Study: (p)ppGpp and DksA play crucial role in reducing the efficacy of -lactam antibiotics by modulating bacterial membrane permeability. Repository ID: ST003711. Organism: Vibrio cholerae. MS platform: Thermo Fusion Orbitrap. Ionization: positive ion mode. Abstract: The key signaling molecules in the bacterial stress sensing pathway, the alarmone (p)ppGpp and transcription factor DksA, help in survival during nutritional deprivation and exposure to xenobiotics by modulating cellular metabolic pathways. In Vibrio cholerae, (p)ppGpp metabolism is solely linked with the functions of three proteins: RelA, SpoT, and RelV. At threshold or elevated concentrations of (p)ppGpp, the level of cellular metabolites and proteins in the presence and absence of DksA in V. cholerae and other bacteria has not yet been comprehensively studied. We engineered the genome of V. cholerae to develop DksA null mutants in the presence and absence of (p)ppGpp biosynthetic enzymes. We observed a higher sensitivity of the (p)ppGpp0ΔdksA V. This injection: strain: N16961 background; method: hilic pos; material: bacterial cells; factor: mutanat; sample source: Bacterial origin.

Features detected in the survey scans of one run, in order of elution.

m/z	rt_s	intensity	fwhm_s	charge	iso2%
839.2887	6	4.8e3	46	-	-
938.2632	8	5.4e3	14	-	-
941.2930	10	5.4e3	25	-	-
434.3127	11	5.1e4	7	-	-
376.2596	11	3.8e4	9	-	-
304.2999	11	6.2e3	7	-	-
125.1074	11	5.7e3	23	-	-
81.0449	11	4.7e3	18	-	-
414.2154	13	5.6e4	7	-	-
524.3066	13	5.6e3	39	-	-
200.0230	15	5.4e3	21	-	-
153.1275	19	5.1e3	34	-	-
928.3523	20	4.8e3	28	-	-
860.5334	22	5.3e3	39	-	-
553.3690	22	5.0e3	34	-	-
752.3329	24	5.1e3	23	-	-
403.6972	24	5.0e3	11	-	-
823.7052	24	4.7e3	23	-	-
107.0704	26	5.7e3	37	-	-
360.7352	26	5.3e3	25	-	-
849.5900	27	5.4e3	23	-	-
326.2539	27	4.5e3	16	-	-
894.4076	29	4.8e3	18	-	-
248.1857	29	4.8e3	23	-	-
331.7618	29	4.7e3	19	-	-
394.3469	31	6.8e3	35	-	-
274.2458	31	6.7e3	35	-	-
273.1099	31	4.7e3	23	-	-
285.0944	31	4.4e3	14	-	-
750.3357	31	4.4e3	25	-	-
329.1726	33	5.5e3	28	-	-
372.3191	33	4.8e3	23	-	-
491.2682	33	4.6e3	35	-	-
936.2659	34	5.4e3	16	-	-
640.4108	36	4.5e3	16	-	-
933.3080	38	5.3e3	9	-	-
674.4060	38	4.7e3	21	-	-
306.2721	38	4.5e3	14	-	-
766.3097	38	4.4e3	12	-	-
362.9739	40	6.6e3	18	-	-
659.4400	40	6.3e3	18	-	-
663.4353	40	6.3e3	27	-	-
538.1624	40	6.1e3	34	-	-
136.1050	40	5.6e3	35	-	-
226.1802	40	5.2e3	23	-	-
310.3105	40	5.2e3	30	-	-
712.3452	40	4.9e3	12	-	-
780.8111	42	5.7e3	14	-	-
461.0567	42	5.5e3	21	-	-
118.1227	42	5.4e3	12	-	-
299.0541	42	4.7e3	21	-	-
974.1306	42	4.6e3	12	-	-
881.4630	42	4.4e3	11	-	-
199.1693	43	6.4e3	28	-	-
204.9276	43	5.6e3	27	-	-
263.2493	43	4.5e3	18	-	-
289.2374	45	5.3e3	46	-	-
399.2508	45	4.9e3	12	-	-
192.1747	45	4.8e3	19	-	-
967.1772	45	4.8e3	23	-	-
522.5974	47	6.3e3	11	-	-
343.2246	47	5.0e3	11	-	-
224.7932	47	4.7e3	19	-	-
81.0449	47	4.4e3	18	-	-
403.1108	52	5.5e4	5	-	-
754.5407	52	1.5e4	11	-	-
347.3157	54	5.2e4	7	-	-
406.2338	54	4.4e4	5	-	-
777.5389	54	4.3e4	9	-	-
389.0948	54	4.2e4	7	-	-
517.3503	54	3.9e4	5	-	-
655.3159	54	3.8e4	7	-	-
672.3428	54	3.8e4	7	-	-
357.2403	54	2.9e4	5	-	-
781.5415	54	2.3e4	5	-	-
620.4040	56	5.7e4	7	-	-
787.4733	56	1.0e4	9	-	-
173.0209	56	7.1e3	7	-	-
706.5024	58	6.2e4	11	1	-
762.5279	58	5.9e4	7	1	-
589.5190	58	5.6e4	7	1	-
752.5443	58	5.2e4	7	-	-
750.5269	58	4.2e4	9	-	-
573.4881	58	2.6e4	7	-	-
563.5033	58	2.4e4	7	-	-
419.2557	58	1.8e4	7	-	-
704.4848	58	1.6e4	7	-	-
729.5074	58	6.9e3	7	-	-
693.4703	59	6.7e4	7	-	-
733.4417	59	6.1e4	11	1	-
743.4839	59	3.6e4	12	-	-
313.2737	59	2.8e4	7	-	-
493.4240	59	1.0e4	7	-	-
372.2931	61	3.8e4	7	-	-
578.3737	61	3.3e4	9	-	-
536.1654	61	2.6e4	5	-	-
731.4266	61	2.4e4	7	-	-
583.3769	63	5.8e4	9	-	-
390.2394	65	5.3e4	9	-	-
622.6132	65	4.6e4	9	-	-
